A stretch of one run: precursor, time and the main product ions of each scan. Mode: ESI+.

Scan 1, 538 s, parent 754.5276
+++ [>20%]: 184.074 / 227.144 / 319.242 / 337.251 / 462.267 / 463.270. ++ [5-20%]: 126.023 / 177.125 / 200.148 / 208.062 / 209.135 / 213.163 / 215.173 / 237.156 / 320.257 / 338.255 / 339.290 / 352.159 / 368.198 / 583.441 / 584.438. + [<5%]: 253.198.

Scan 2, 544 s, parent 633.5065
+++ [>20%]: 631.486 / 633.504. ++ [5-20%]: 119.088 / 161.132 / 179.142 / 196.145 / 204.994 / 241.190 / 242.194 / 264.266 / 277.219 / 293.202 / 313.273 / 314.275 / 315.212 / 318.214 / 339.287 / 349.234 / 373.235 / 540.283 / 630.478.

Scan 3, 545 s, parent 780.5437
+++ [>20%]: 184.071 / 462.265. ++ [5-20%]: 161.130 / 185.074 / 201.168 / 208.067 / 227.147 / 236.241 / 262.115 / 319.241 / 337.253 / 338.255 / 693.994 / 778.549. + [<5%]: 133.096 / 135.113 / 147.118 / 209.139 / 463.265 / 464.277 / 609.438 / 778.600.

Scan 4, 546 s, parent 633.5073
+++ [>20%]: 633.508. ++ [5-20%]: 111.082 / 189.168 / 277.212 / 278.212 / 313.272 / 321.235 / 339.290 / 585.539 / 631.482. + [<5%]: 124.089 / 139.111 / 157.106 / 159.117 / 164.151 / 195.140 / 220.128 / 221.164 / 231.210 / 319.224 / 340.298 / 347.219.

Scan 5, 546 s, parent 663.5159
+++ [>20%]: 351.250 / 495.262 / 663.519. ++ [5-20%]: 184.072 / 250.257 / 251.146 / 331.865 / 407.273 / 507.373 / 660.522 / 661.527. + [<5%]: 277.225.

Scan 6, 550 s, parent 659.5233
+++ [>20%]: 659.521. ++ [5-20%]: 321.240 / 351.253 / 407.278 / 657.510. + [<5%]: 95.089 / 107.082 / 109.099 / 229.155 / 261.115 / 297.199 / 302.201 / 313.271 / 314.277 / 327.340 / 339.280 / 377.266 / 378.275 / 439.191 / 495.270.

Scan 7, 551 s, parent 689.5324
+++ [>20%]: 351.251 / 689.533. ++ [5-20%]: 184.071 / 407.275 / 631.481 / 687.535. + [<5%]: 115.115 / 123.049 / 213.141 / 255.208 / 306.171 / 329.101 / 339.299 / 352.258 / 687.378.

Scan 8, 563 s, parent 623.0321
+++ [>20%]: 393.970 / 475.995 / 477.990 / 540.007 / 558.017 / 623.033. ++ [5-20%]: 289.944 / 331.954 / 351.961 / 395.967 / 413.976 / 415.972 / 455.987 / 457.986 / 541.006. + [<5%]: 269.937 / 290.928 / 291.940 / 333.949 / 353.957 / 373.967 / 478.985.

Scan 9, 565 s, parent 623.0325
+++ [>20%]: 475.994 / 477.991 / 540.007 / 558.018 / 623.032. ++ [5-20%]: 289.943 / 331.956 / 351.961 / 353.956 / 393.971 / 413.977 / 415.971 / 455.988 / 457.985 / 478.990 / 541.009. + [<5%]: 125.992 / 269.934 / 329.960 / 333.950 / 373.964 / 559.021.

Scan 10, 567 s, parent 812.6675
+++ [>20%]: 184.075 / 250.255 / 614.585. ++ [5-20%]: 238.254 / 251.260 / 252.267 / 268.265 / 602.592 / 603.599 / 615.588 / 616.598 / 632.595 / 633.601 / 794.649. + [<5%]: 119.088 / 121.101 / 219.144 / 233.231 / 239.254 / 278.276 / 303.305 / 617.602.

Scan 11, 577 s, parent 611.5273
+++ [>20%]: 611.520. ++ [5-20%]: 285.005 / 311.302 / 574.488 / 609.340 / 609.504. + [<5%]: 313.269.

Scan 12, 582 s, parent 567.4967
+++ [>20%]: 282.282 / 310.308 / 567.493. ++ [5-20%]: 123.041 / 281.300 / 283.287 / 284.293 / 309.325 / 311.308 / 327.335 / 328.329. + [<5%]: 127.057 / 299.308 / 565.470.

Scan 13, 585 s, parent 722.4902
+++ [>20%]: 495.266 / 496.269 / 551.328 / 552.332 / 607.391 / 608.394 / 663.453. ++ [5-20%]: 439.205 / 553.335 / 609.396 / 664.457 / 685.435. + [<5%]: 440.206 / 497.271 / 665.462.

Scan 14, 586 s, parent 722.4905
+++ [>20%]: 495.266 / 496.269 / 551.329 / 552.331 / 607.391 / 608.395 / 663.454. ++ [5-20%]: 439.204 / 497.270 / 553.336 / 609.398 / 664.457 / 685.437. + [<5%]: 383.140 / 440.206 / 665.459.

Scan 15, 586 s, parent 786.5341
+++ [>20%]: 124.087 / 125.083 / 495.264 / 551.328 / 607.393. ++ [5-20%]: 126.088 / 184.074 / 439.206 / 496.269 / 552.335 / 608.394 / 663.451 / 664.456. + [<5%]: 123.091 / 383.140 / 553.335 / 609.400 / 616.500.

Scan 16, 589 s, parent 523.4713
+++ [>20%]: 523.471. ++ [5-20%]: 109.102 / 123.078. + [<5%]: 124.047 / 128.073 / 282.278 / 486.172.

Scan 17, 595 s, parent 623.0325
+++ [>20%]: 393.970 / 475.993 / 477.990 / 540.007 / 558.017 / 623.033. ++ [5-20%]: 269.938 / 289.942 / 291.939 / 331.955 / 351.960 / 413.976 / 415.973 / 455.987 / 457.984 / 541.009. + [<5%]: 287.947 / 353.955 / 373.964 / 395.966 / 478.991 / 559.023.

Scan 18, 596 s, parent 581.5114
+++ [>20%]: 581.510. ++ [5-20%]: 165.108 / 177.129 / 183.074 / 197.123 / 236.197 / 299.300 / 484.471 / 499.100.

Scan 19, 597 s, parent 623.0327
+++ [>20%]: 393.972 / 475.993 / 477.990 / 540.007 / 558.015 / 623.031. ++ [5-20%]: 289.944 / 331.955 / 351.961 / 413.976 / 415.973 / 455.987 / 457.984 / 541.010. + [<5%]: 290.929 / 291.938 / 329.957 / 373.962 / 395.967 / 478.985.

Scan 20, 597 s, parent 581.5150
+++ [>20%]: 581.512. ++ [5-20%]: 187.115 / 296.256 / 313.180 / 323.308 / 578.674 / 579.478. + [<5%]: 124.089 / 309.146 / 362.074 / 558.031.

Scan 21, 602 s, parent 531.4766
+++ [>20%]: 107.049 / 149.061 / 163.110. ++ [5-20%]: 108.053 / 121.067 / 147.079 / 167.068 / 177.125 / 189.085 / 205.122 / 219.176 / 515.447. + [<5%]: 150.068 / 193.192 / 205.155 / 220.175 / 235.169 / 263.169 / 280.033 / 281.821 / 363.162 / 516.459.

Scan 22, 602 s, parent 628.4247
+++ [>20%]: 311.072 / 529.320 / 530.325 / 572.375 / 573.374 / 574.369 / 585.383 / 588.405. ++ [5-20%]: 209.086 / 277.115 / 291.088 / 320.095 / 431.211 / 531.323 / 532.334 / 543.338 / 571.374 / 587.384 / 589.403 / 590.400 / 605.396 / 625.534.

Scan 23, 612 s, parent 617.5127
+++ [>20%]: 415.980 / 455.980 / 477.987 / 540.007 / 558.008 / 617.515. ++ [5-20%]: 211.063 / 263.949 / 351.963 / 393.968 / 395.959 / 475.994 / 615.575.

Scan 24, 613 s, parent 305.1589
+++ [>20%]: 305.159. ++ [5-20%]: 98.965 / 121.031 / 143.973 / 159.112 / 193.022 / 211.910 / 212.241 / 232.868 / 239.898 / 303.144.

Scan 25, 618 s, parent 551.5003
+++ [>20%]: 551.503. ++ [5-20%]: 114.096 / 165.081 / 170.024 / 179.100 / 268.266 / 268.297 / 282.284 / 295.308 / 347.263 / 373.098 / 549.365 / 549.410.

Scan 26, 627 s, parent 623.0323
+++ [>20%]: 393.972 / 413.981 / 455.988 / 475.995 / 477.990 / 540.009 / 558.016 / 623.032. ++ [5-20%]: 287.946 / 289.946 / 290.930 / 331.954 / 333.951 / 351.963 / 353.959 / 391.975 / 395.967 / 415.973 / 457.981 / 478.995 / 541.008. + [<5%]: 373.962.

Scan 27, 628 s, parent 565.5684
+++ [>20%]: 282.278 / 310.310. ++ [5-20%]: 115.967 / 117.045 / 185.023 / 281.303 / 283.284 / 299.308 / 303.231 / 307.250 / 309.327 / 311.314 / 327.335 / 328.339 / 394.213 / 563.373 / 565.568.

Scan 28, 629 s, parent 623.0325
+++ [>20%]: 475.993 / 477.991 / 540.007 / 558.016 / 623.033. ++ [5-20%]: 289.944 / 290.924 / 291.942 / 311.943 / 331.954 / 351.961 / 373.966 / 393.972 / 395.963 / 413.977 / 415.972 / 416.956 / 455.989 / 457.982 / 478.994 / 541.009 / 559.017.

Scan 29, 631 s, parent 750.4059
+++ [>20%]: 709.380 / 710.382 / 711.379. ++ [5-20%]: 712.383. + [<5%]: 693.349 / 713.384 / 747.578 / 750.409.

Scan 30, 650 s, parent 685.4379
+++ [>20%]: 685.439. ++ [5-20%]: 139.011 / 158.966 / 293.166 / 330.173 / 619.448 / 619.526 / 683.627.

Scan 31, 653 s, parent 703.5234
+++ [>20%]: 335.184 / 703.525. ++ [5-20%]: 336.183. + [<5%]: 213.113 / 281.051 / 361.310 / 418.982 / 449.294 / 579.366 / 603.355.

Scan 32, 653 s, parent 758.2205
+++ [>20%]: 167.057 / 225.043 / 239.095 / 299.064 / 300.061 / 355.073 / 359.032 / 360.030 / 415.032 / 429.085. ++ [5-20%]: 168.054 / 184.077 / 240.096 / 241.095 / 281.050 / 301.060 / 344.970 / 356.070 / 361.031 / 416.036 / 417.034 / 503.097.

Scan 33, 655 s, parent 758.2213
+++ [>20%]: 167.055 / 225.044 / 226.045 / 239.094 / 240.099 / 281.052 / 299.061 / 300.063 / 355.070 / 356.069 / 359.028 / 360.031 / 415.035 / 416.041 / 429.093. ++ [5-20%]: 168.054 / 184.073 / 285.008 / 301.053 / 344.975 / 361.027 / 503.107.

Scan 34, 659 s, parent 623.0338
+++ [>20%]: 393.967 / 477.989 / 540.004 / 558.016 / 623.032. ++ [5-20%]: 125.994 / 245.937 / 269.938 / 289.948 / 291.944 / 331.955 / 333.943 / 351.961 / 353.954 / 413.979 / 415.985 / 455.987 / 457.984 / 475.995 / 541.006 / 621.422 / 621.527.

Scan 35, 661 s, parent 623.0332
+++ [>20%]: 393.971 / 477.989 / 540.008 / 558.017 / 623.029. ++ [5-20%]: 125.992 / 269.933 / 274.934 / 309.945 / 331.952 / 351.957 / 373.965 / 413.977 / 415.970 / 416.971 / 455.986 / 457.987 / 475.996 / 478.986 / 541.009 / 559.016 / 621.420.

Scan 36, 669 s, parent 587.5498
+++ [>20%]: 587.552. ++ [5-20%]: 233.010 / 257.080 / 301.111 / 419.085 / 585.474.

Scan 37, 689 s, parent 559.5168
+++ [>20%]: 559.517. ++ [5-20%]: 357.150 / 557.424. + [<5%]: 157.987 / 191.073 / 281.289 / 392.316.

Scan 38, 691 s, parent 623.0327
+++ [>20%]: 393.973 / 477.987 / 540.005 / 558.019 / 623.032. ++ [5-20%]: 287.942 / 292.922 / 311.945 / 333.950 / 351.954 / 352.948 / 395.963 / 413.985 / 415.971 / 455.987 / 475.994 / 477.002 / 478.966 / 494.002 / 541.007 / 559.003 / 621.431.

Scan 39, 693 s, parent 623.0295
+++ [>20%]: 331.948 / 351.958 / 393.971 / 455.985 / 475.991 / 477.990 / 540.004 / 558.012 / 623.032. ++ [5-20%]: 208.971 / 246.921 / 247.939 / 329.954 / 353.955 / 373.970 / 411.977 / 413.979 / 415.973 / 478.983 / 496.000 / 541.016 / 621.409.

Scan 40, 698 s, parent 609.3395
+++ [>20%]: 609.344. ++ [5-20%]: 135.972 / 158.016 / 191.033 / 283.259.

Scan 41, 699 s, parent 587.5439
+++ [>20%]: 587.544. ++ [5-20%]: 133.975 / 158.966 / 585.464. + [<5%]: 382.216.

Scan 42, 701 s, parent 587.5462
+++ [>20%]: 587.549. ++ [5-20%]: 129.991 / 292.078. + [<5%]: 158.965 / 283.255.

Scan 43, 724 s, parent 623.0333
+++ [>20%]: 351.959 / 455.981 / 475.997 / 477.986 / 540.009 / 558.013 / 623.030. ++ [5-20%]: 125.990 / 227.991 / 248.983 / 269.938 / 289.944 / 290.004 / 290.926 / 331.954 / 391.967 / 393.964 / 411.980 / 413.986 / 415.972 / 541.000 / 621.420.

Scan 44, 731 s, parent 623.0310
+++ [>20%]: 393.968 / 475.996 / 477.990 / 540.005 / 558.018 / 623.029. ++ [5-20%]: 125.990 / 226.954 / 269.934 / 288.933 / 289.951 / 329.966 / 331.954 / 333.954 / 349.976 / 351.964 / 373.964 / 411.982 / 413.973 / 415.979 / 455.987 / 541.006.

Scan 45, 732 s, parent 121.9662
+++ [>20%]: 106.064 / 107.063 / 108.071 / 121.966.

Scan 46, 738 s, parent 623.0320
+++ [>20%]: 393.971 / 475.994 / 477.989 / 540.006 / 558.017 / 623.032. ++ [5-20%]: 289.946 / 331.957 / 351.960 / 353.952 / 413.978 / 415.974 / 455.989 / 541.009 / 559.021. + [<5%]: 269.932 / 311.950 / 352.944 / 373.967 / 457.980 / 476.996 / 478.990.

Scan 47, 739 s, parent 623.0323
+++ [>20%]: 393.970 / 455.988 / 475.993 / 477.990 / 540.007 / 558.017 / 623.033. ++ [5-20%]: 289.948 / 292.926 / 331.953 / 351.962 / 413.977 / 415.971 / 457.981 / 541.007. + [<5%]: 287.948 / 291.939 / 329.955 / 333.950 / 353.958 / 373.967 / 478.994.

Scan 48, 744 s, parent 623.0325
+++ [>20%]: 393.970 / 477.990 / 540.006 / 558.017 / 623.032. ++ [5-20%]: 289.944 / 331.953 / 351.961 / 413.978 / 415.972 / 455.986 / 457.987 / 475.993 / 541.008. + [<5%]: 125.991 / 290.926 / 291.939 / 329.961 / 333.952 / 353.955 / 395.966 / 559.026.

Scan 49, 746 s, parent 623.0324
+++ [>20%]: 393.971 / 475.994 / 477.989 / 540.005 / 558.015 / 623.031. ++ [5-20%]: 289.943 / 331.954 / 351.961 / 413.977 / 415.972 / 455.987 / 457.982 / 541.008. + [<5%]: 287.947 / 291.940 / 333.949 / 353.954 / 373.962 / 478.988 / 494.003 / 559.022.

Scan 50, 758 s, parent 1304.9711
+++ [>20%]: 701.963 / 703.963 / 1304.978. ++ [5-20%]: 622.020 / 683.951 / 702.961 / 704.953 / 705.977 / 711.967 / 713.952 / 724.978. + [<5%]: 236.909 / 260.884 / 266.927 / 324.899 / 542.746 / 623.020 / 684.963 / 685.943 / 725.966 / 851.931 / 1173.581.

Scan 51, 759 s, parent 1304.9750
+++ [>20%]: 701.964 / 703.962. ++ [5-20%]: 622.029 / 683.954 / 685.943 / 702.975 / 721.950 / 724.970 / 1304.985. + [<5%]: 222.048 / 254.893 / 281.887 / 293.962 / 296.906 / 695.981 / 705.965 / 713.967 / 725.981 / 851.932 / 1163.252.

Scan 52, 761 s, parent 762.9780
+++ [>20%]: 540.003 / 602.020 / 622.028 / 677.965 / 695.975 / 696.979 / 721.951 / 739.966. ++ [5-20%]: 250.938 / 353.210 / 413.974 / 477.992 / 582.008 / 675.957 / 678.959 / 686.011 / 693.956 / 705.984 / 713.987 / 719.956 / 722.950 / 740.966.

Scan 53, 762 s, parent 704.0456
+++ [>20%]: 602.024 / 622.032 / 644.009. ++ [5-20%]: 266.910 / 376.299 / 575.606 / 582.019 / 645.023. + [<5%]: 432.817 / 548.835.

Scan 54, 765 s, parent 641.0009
+++ [>20%]: 602.024. ++ [5-20%]: 222.039 / 266.914 / 326.818 / 440.202 / 522.718 / 525.863 / 573.747 / 582.024 / 603.015 / 604.052.

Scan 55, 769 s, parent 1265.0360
+++ [>20%]: 622.028 / 644.010. ++ [5-20%]: 645.019. + [<5%]: 646.017 / 705.975 / 903.471 / 999.872.

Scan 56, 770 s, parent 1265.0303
+++ [>20%]: 622.030 / 644.009. ++ [5-20%]: 645.014. + [<5%]: 623.025 / 645.994 / 747.368 / 921.997 / 1029.505.

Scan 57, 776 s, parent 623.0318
+++ [>20%]: 393.971 / 475.994 / 477.990 / 540.006 / 558.016 / 623.032. ++ [5-20%]: 289.942 / 331.954 / 351.959 / 413.978 / 415.973 / 455.986 / 457.983 / 541.009. + [<5%]: 329.958 / 353.956 / 373.964 / 416.962.

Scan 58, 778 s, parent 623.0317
+++ [>20%]: 393.970 / 455.988 / 475.994 / 477.989 / 540.005 / 558.017 / 623.032. ++ [5-20%]: 289.944 / 331.955 / 351.960 / 413.977 / 415.973 / 457.983 / 541.009. + [<5%]: 291.940 / 329.958 / 395.969 / 478.990 / 559.019.

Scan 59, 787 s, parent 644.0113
+++ [>20%]: 602.023 / 644.010. ++ [5-20%]: 455.985 / 458.981 / 504.331 / 538.012 / 582.014 / 603.021 / 622.029.

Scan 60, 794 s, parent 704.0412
+++ [>20%]: 644.012. ++ [5-20%]: 602.013 / 622.031 / 645.017 / 685.973. + [<5%]: 353.951 / 478.972 / 637.991.

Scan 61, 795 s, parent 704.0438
+++ [>20%]: 644.011 / 645.012. ++ [5-20%]: 582.012 / 602.026 / 622.038 / 646.008. + [<5%]: 207.913 / 528.713.

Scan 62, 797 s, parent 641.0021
+++ [>20%]: 602.018. ++ [5-20%]: 328.006 / 421.101 / 540.017 / 542.006 / 622.031 / 641.005.

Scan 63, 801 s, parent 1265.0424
+++ [>20%]: 644.011. ++ [5-20%]: 622.021 / 645.010. + [<5%]: 837.709.

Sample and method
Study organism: Chordata
Instrument: maXis
Material: feces (bile acid extract)
Health: no disease reported
Method: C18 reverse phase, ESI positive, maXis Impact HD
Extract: methanol (100%)
Animal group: fish
Title: TEST Bile Acids
Keywords: Bile Acids
Repository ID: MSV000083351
